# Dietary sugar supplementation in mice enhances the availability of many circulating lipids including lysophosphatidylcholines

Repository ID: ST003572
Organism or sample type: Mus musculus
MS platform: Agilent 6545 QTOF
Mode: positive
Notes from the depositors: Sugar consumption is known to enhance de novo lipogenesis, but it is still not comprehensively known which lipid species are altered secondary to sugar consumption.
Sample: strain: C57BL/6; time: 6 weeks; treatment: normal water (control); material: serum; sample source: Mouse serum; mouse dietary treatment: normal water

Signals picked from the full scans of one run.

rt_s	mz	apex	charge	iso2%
1273	657.5	3.3e2	-	-
1273	528.4	4.0e2	-	-
1274	723.7	4.9e2	-	-
1274	690.6	3.6e2	-	-
1274	749.5	1.5e3	-	-
1274	288.9	4.0e2	-	-
1275	744.6	9.8e2	1	-
1275	618.6	6.8e2	1	-
1275	766.6	3.3e2	-	-
1275	636.6	1.4e3	1	-
1275	659.6	9.8e2	-	-
1275	723.7	8.7e2	1	-
1276	820.6	5.6e2	1	-
1276	737.7	4.5e2	-	-
1277	284.3	3.3e2	-	-
1279	820.6	6.6e2	-	-
1279	782.7	4.7e2	-	-
1279	701.6	1.5e3	1	-
1280	768.7	1.4e3	1	-
1280	719.5	4.2e2	-	-
1280	780.7	9.5e2	1	-
1280	293.2	7.2e2	-	-
1280	705.6	7.0e2	1	-
1280	698.6	6.7e2	-	-
1281	369.4	1.1e3	1	-
1282	663.5	4.4e2	-	-
1283	716.4	3.8e2	-	-
1283	864.5	3.2e2	-	-
1283	892.5	3.7e2	-	-
1285	642.6	3.5e2	-	-
1286	647.6	9.1e2	1	-
1286	529.5	4.0e2	-	-
1286	641.5	5.3e2	-	-
1287	663.5	3.0e2	-	-
1288	820.6	3.6e2	-	-
1289	962.7	3.9e2	1	-
1290	968.7	4.6e2	-	-
1291	967.7	4.6e2	-	-
1291	216.9	3.8e2	-	-
1291	716.4	2.9e2	-	-
1291	660.6	2.9e2	-	-
1292	631.6	3.9e2	-	-
1293	671.5	3.8e2	-	-
1294	440.4	2.6e2	-	-
1296	283.3	7.2e2	-	-
1296	709.6	3.6e2	-	-
1297	738.8	8.1e2	-	-
1297	752.8	3.8e2	-	-
1298	1008.8	2.9e2	-	-
1298	938.7	1.1e3	-	-
1298	960.7	3.2e2	-	-
1299	737.8	1.4e3	-	-
1299	943.7	1.1e3	1	30
1299	632.6	9.7e2	1	-
1299	751.8	7.6e2	-	-
1300	939.7	7.5e2	-	-
1301	959.7	4.1e2	-	-
1301	734.7	4.1e2	-	-
1302	786.7	3.0e2	-	-
1303	1009.7	9.5e2	1	-
1303	868.7	4.0e2	-	-
1303	1058.8	6.1e2	1	-
1303	862.7	5.9e2	1	-
1303	220.9	3.1e2	-	-
1304	657.6	5.9e2	-	-
1304	937.7	5.7e2	-	-
1304	918.7	3.3e2	-	-
1304	867.6	6.2e2	-	-
1304	932.7	3.6e2	-	-
1305	383.3	5.8e2	-	-
1305	752.6	2.4e2	-	-
1306	917.7	3.7e2	-	-
1306	216.9	3.9e2	-	-
1306	440.4	3.0e2	-	-
1306	913.7	2.9e2	-	-
1306	864.5	2.8e2	-	-
1307	766.7	1.2e3	1	-
1307	701.5	8.0e2	1	-
1307	696.6	5.0e2	-	-
1307	868.7	5.0e2	-	-
1307	780.7	4.8e2	-	-
1307	716.4	4.3e2	-	-
1308	912.7	3.5e2	-	-
1308	220.9	2.5e2	-	-
1310	734.6	3.6e2	-	-
1311	985.7	9.8e2	1	-
1312	736.6	8.4e2	-	-
1312	338.3	5.5e2	-	-
1313	783.6	7.1e2	-	-
1313	800.7	3.2e2	-	-
1313	971.7	6.3e2	-	-
1313	515.4	3.3e2	-	-
1313	737.6	2.6e2	-	-
1314	735.6	1.7e3	-	-
1314	288.9	3.6e2	-	-
1314	652.7	3.2e2	-	-
1314	984.8	1.0e3	1	-
1314	998.8	4.2e2	-	-
1314	695.6	3.6e2	-	-
1315	935.7	6.6e2	1	-
1315	963.7	5.5e2	-	-
1315	1036.7	9.5e2	-	-
1315	748.5	3.9e2	-	-
1316	893.7	9.3e2	1	-
1316	888.7	1.4e3	1	28
1316	1084.8	1.1e3	1	-
1316	1098.8	4.0e2	1	-
1317	1035.7	1.3e3	-	-
1317	1021.7	1.2e3	1	-
1317	1034.8	7.9e2	1	-
1317	996.7	5.1e2	-	-
1317	1037.7	5.1e2	-	-
1317	284.3	3.6e2	-	-
1317	1042.8	2.5e2	-	-
1317	893.7	1.2e3	-	-
1317	958.8	5.8e2	1	-
1317	515.4	3.5e2	-	-
1317	936.7	3.5e2	-	-
1317	752.6	2.9e2	-	-
1318	909.6	4.4e2	-	-
1318	1048.8	3.8e2	1	-
1320	943.7	3.7e2	-	-
1320	938.7	3.4e2	-	-
1320	672.5	3.2e2	-	-
1322	1011.7	3.2e2	1	-
1324	933.3	1.4e3	1	-
1324	671.6	9.1e2	1	-
1324	776.7	1.1e3	1	-
1324	936.3	6.6e2	-	-
1325	369.4	1.2e3	1	-
1325	383.3	5.7e2	-	-
1327	996.8	8.1e2	1	-
1327	1013.8	1.3e3	1	-
1327	1030.7	8.1e2	1	-
1327	864.7	7.1e2	-	-
1327	1003.7	6.5e2	1	-
1327	982.8	5.4e2	-	-
1327	484.4	4.4e2	-	-
1328	1045.7	1.6e3	1	-
1328	1013.7	1.0e3	1	-
1328	1061.8	3.5e2	-	-
1328	985.8	3.1e2	-	-
1328	798.7	8.0e2	1	-
1328	1110.9	7.9e2	1	-
1328	367.3	5.6e2	-	-
1328	1086.8	4.5e2	-	-
1328	1124.9	3.5e2	-	-
1329	812.7	4.2e2	1	-
1329	892.5	3.9e2	-	-
1329	1021.7	9.0e2	1	-
1329	283.3	7.9e2	-	-
1329	998.8	3.9e2	-	-
1330	864.7	1.7e3	1	23
1330	981.8	4.4e2	-	-
1330	1018.8	9.8e2	1	-
1330	1074.9	8.2e2	1	-
1330	934.8	6.7e2	1	-
1330	964.7	5.0e2	1	-
1331	934.8	8.0e2	1	-
1331	766.7	1.2e3	1	-
1331	869.7	1.1e3	1	-
1331	960.8	5.6e2	-	-
1331	696.6	4.0e2	-	-
1332	752.7	4.9e2	-	-
1332	780.7	4.7e2	-	-
1332	939.7	4.0e2	-	-
1332	895.7	1.0e3	1	-
1333	766.7	1.1e3	-	-
1333	227.0	3.9e2	-	-
1333	659.6	2.8e2	-	-
1334	687.6	1.5e3	1	-
1334	937.7	3.7e2	-	-
1334	284.3	2.6e2	-	-
1335	765.6	5.8e2	-	-
1335	672.4	2.5e2	-	-
1336	752.7	8.1e2	1	-
1336	515.4	4.6e2	-	-
1336	647.6	2.8e2	-	-
1337	959.7	4.3e2	-	-
1337	757.6	3.5e2	-	-
1338	989.7	1.1e3	-	-
1338	822.7	8.5e2	1	-
1338	1029.7	8.4e2	1	-
1338	1008.8	6.6e2	1	-
1338	954.8	1.8e3	1	26
1338	1022.8	1.1e3	1	-
1338	1007.8	4.7e2	-	-
1338	623.5	4.2e2	-	-
1338	928.7	3.7e2	-	-
1339	1040.7	8.8e2	1	-
1339	283.3	8.3e2	-	-
1339	440.4	3.2e2	-	-
1339	1056.7	9.7e2	1	-
1339	197.1	4.4e2	-	-
1340	795.6	1.7e3	1	-
1340	1031.7	5.2e2	1	-
1340	910.8	4.7e2	1	-
1340	975.7	4.1e2	-	-
1340	839.7	3.9e2	-	-
1340	1086.8	1.2e3	1	-
1340	1039.7	9.8e2	-	-
1340	817.6	9.1e2	1	-
1340	1100.9	4.2e2	1	-
1341	788.7	1.4e3	1	24
1341	990.8	1.3e3	1	-
1341	1060.8	4.5e2	1	-
1341	319.2	3.6e2	-	-
1341	1021.7	1.7e3	1	-
1341	1047.7	4.3e2	-	-
1342	788.7	1.2e3	-	-
1343	840.7	3.8e2	-	-
1343	864.6	3.2e2	-	-
1343	960.8	8.7e2	1	-
1343	938.7	5.5e2	-	-
1343	748.5	2.9e2	-	-
1344	709.6	4.5e2	-	-
1344	996.7	3.3e2	-	-
1344	895.7	1.1e3	1	-
1344	283.3	8.7e2	-	-
1345	937.7	7.6e2	-	-
1346	515.4	5.0e2	-	-
1346	685.6	3.1e2	-	-
1347	936.7	4.0e2	-	-
1347	704.5	3.5e2	-	-
1348	893.7	1.0e3	-	-
1348	1048.8	6.3e2	1	-
1348	985.7	4.5e2	-	-
1348	1034.8	4.1e2	-	-
1348	478.4	3.1e2	-	-
1348	980.8	1.7e3	1	27
1348	1082.7	6.7e2	1	-
1348	1065.7	6.1e2	1	-
1348	1055.7	5.9e2	1	-
1349	954.8	5.1e2	1	-
1349	1066.7	4.9e2	-	-
1350	1007.3	9.2e2	1	-
1350	1029.9	6.0e2	-	-
1350	687.6	4.0e2	-	-
1350	367.3	3.9e2	-	-
1350	820.7	2.6e2	-	-
1351	981.3	1.5e3	1	-
1351	980.3	1.4e3	-	-
1351	998.8	9.8e2	1	-
1351	623.5	4.1e2	-	-
1351	663.6	1.1e3	1	-
1351	295.2	7.6e2	-	-
1352	971.8	1.3e3	1	-
1352	277.2	6.2e2	-	-
1352	788.7	6.0e2	-	-
1352	735.6	3.5e2	-	-
1352	369.4	1.1e3	-	-
1353	1032.7	7.9e2	1	-
1353	1023.7	5.1e2	1	-
1353	789.7	3.2e2	-	-
1353	1089.9	2.7e2	-	-
1354	937.8	6.0e2	-	-
1354	984.8	4.7e2	-	-
1354	1005.7	6.7e2	1	-
1354	922.7	4.9e2	-	-
1354	983.8	3.6e2	-	-
1354	672.4	3.3e2	-	-
1355	871.7	6.6e2	1	-
1355	936.8	8.4e2	-	-
1357	977.8	7.7e2	1	-
1357	937.8	4.5e2	-	-
1357	982.7	3.3e2	-	-
1359	939.7	1.1e3	1	-
1359	981.7	4.1e2	-	-
1359	960.8	3.4e2	-	-
1359	776.7	4.1e2	-	-
1359	904.7	3.9e2	-	-
1360	1000.7	1.0e3	1	-
1360	1078.9	7.1e2	1	-
1360	931.8	5.8e2	-	-
1360	748.5	5.4e2	-	-
1360	980.7	2.8e2	-	-
1360	974.8	8.3e2	1	-
1360	1044.8	3.8e2	-	-
1361	977.8	5.1e2	-	-
1361	956.8	1.8e3	1	27
1361	1031.7	8.7e2	-	-
1361	930.8	6.3e2	-	-
1361	1009.8	4.1e2	-	-
1362	1024.8	1.0e3	1	-
1362	1033.7	4.0e2	-	-
1362	1045.8	3.1e2	-	-
1362	1010.8	6.2e2	-	-
1362	776.7	3.0e2	-	-
1363	1041.7	8.2e2	1	-
1363	1042.7	6.7e2	-	-
1363	1009.7	4.4e2	-	-
1363	678.5	2.7e2	-	-
1363	1058.7	8.9e2	1	-
1363	843.7	5.1e2	-	-
1363	1019.8	3.6e2	-	-
1364	665.6	2.5e2	-	-
1365	842.7	9.9e2	-	-
1365	912.8	4.4e2	1	-
1365	733.6	3.7e2	-	-
1365	816.7	3.0e2	-	-
1365	940.8	2.5e2	-	-
1365	912.8	5.8e2	-	-
1366	704.5	4.6e2	-	-
1366	284.3	3.8e2	-	-
1366	730.6	4.1e2	-	-
1367	766.7	4.2e2	-	-
1367	487.4	4.1e2	-	-
1368	896.8	1.5e3	-	-
1368	752.7	8.9e2	-	-
1368	880.7	4.5e2	-	-
1368	1090.9	4.5e2	1	-
1368	440.4	2.8e2	-	-
1368	965.7	1.5e3	1	-
1368	1008.7	5.7e2	-	-
1368	901.7	3.7e2	-	-
1369	881.7	4.0e2	-	-
1369	753.7	4.0e2	-	-
1370	986.8	4.8e2	-	-
1370	980.8	3.0e2	-	-
1371	800.7	4.9e2	1	-
1371	1000.8	8.3e2	1	-
1371	1084.7	4.1e2	-	-
1371	908.7	2.8e2	-	-
1372	952.8	6.4e2	-	-
1372	938.8	1.8e3	1	-
1372	1022.8	1.2e3	-	-
1372	874.7	5.6e2	-	-
1372	987.8	3.4e2	-	-
1373	1055.3	1.4e3	1	-
1373	1082.3	8.4e2	1	-
1373	766.7	3.7e2	-	-
1373	871.7	2.8e2	-	-
1373	936.6	2.7e2	-	-
1373	1054.9	1.2e3	1	-
1373	982.8	1.2e3	1	25
1373	1081.3	7.2e2	-	-
1373	953.8	5.2e2	-	-
1373	716.4	3.5e2	-	-
1374	1054.3	1.2e3	-	-
1374	1034.7	6.1e2	-	-
1374	967.7	5.2e2	-	-
1374	1023.8	4.5e2	-	-
1375	907.8	7.3e2	-	-
1375	284.3	3.7e2	-	-
1375	912.8	3.3e2	-	-
1377	906.8	1.2e3	-	-
1377	283.3	7.8e2	-	-
1377	792.7	4.3e2	-	-
1377	980.8	2.9e2	-	-
1378	953.8	2.8e2	-	-
1378	937.7	3.8e2	-	-
1379	777.7	4.6e2	-	-
1379	1003.8	3.9e2	-	-
1380	672.4	2.6e2	-	-
1380	932.8	1.6e3	1	25
1380	915.7	8.8e2	1	-
1380	984.7	5.3e2	1	-
1380	792.7	4.6e2	-	-
1380	1018.9	4.2e2	-	-
1380	819.7	4.0e2	-	-
1381	706.6	5.4e2	-	-
1381	283.3	6.9e2	-	-
1381	440.4	4.1e2	-	-
1381	762.6	4.0e2	-	-
1381	790.7	3.3e2	-	-
1381	1081.9	3.2e2	-	-
1382	958.8	7.5e2	1	-
1382	951.8	3.8e2	-	-
1383	1067.9	8.1e2	1	-
1383	993.7	6.4e2	-	-
1383	929.8	4.3e2	-	-
1383	1011.7	3.0e2	-	-
1383	914.8	1.7e3	1	28
1383	977.8	1.5e3	-	-
1383	849.7	5.1e2	-	-
1383	1060.7	3.0e2	-	-
1384	722.6	6.7e2	-	-
1384	1026.8	3.6e2	-	-
1384	1000.8	2.4e2	-	-
1385	776.7	8.5e2	-	-
1385	846.7	7.2e2	-	-
1385	850.7	3.3e2	-	-
1385	722.6	8.1e2	1	-
1385	818.7	6.7e2	-	-
1386	873.8	9.0e2	-	-
1386	780.7	3.9e2	-	-
1386	917.7	4.9e2	-	-
1386	986.7	4.0e2	-	-
1386	888.8	3.7e2	-	-
1387	880.7	6.8e2	1	-
1387	926.8	4.5e2	-	-
1387	941.7	1.6e3	1	-
1387	953.8	5.1e2	-	-
1387	672.4	3.0e2	-	-
1388	575.5	6.5e2	1	-
1388	983.7	5.9e2	-	-
1388	1019.8	5.1e2	-	-
1388	913.7	3.2e2	-	-
1389	1022.8	1.4e3	1	-
1389	976.8	1.2e3	1	-
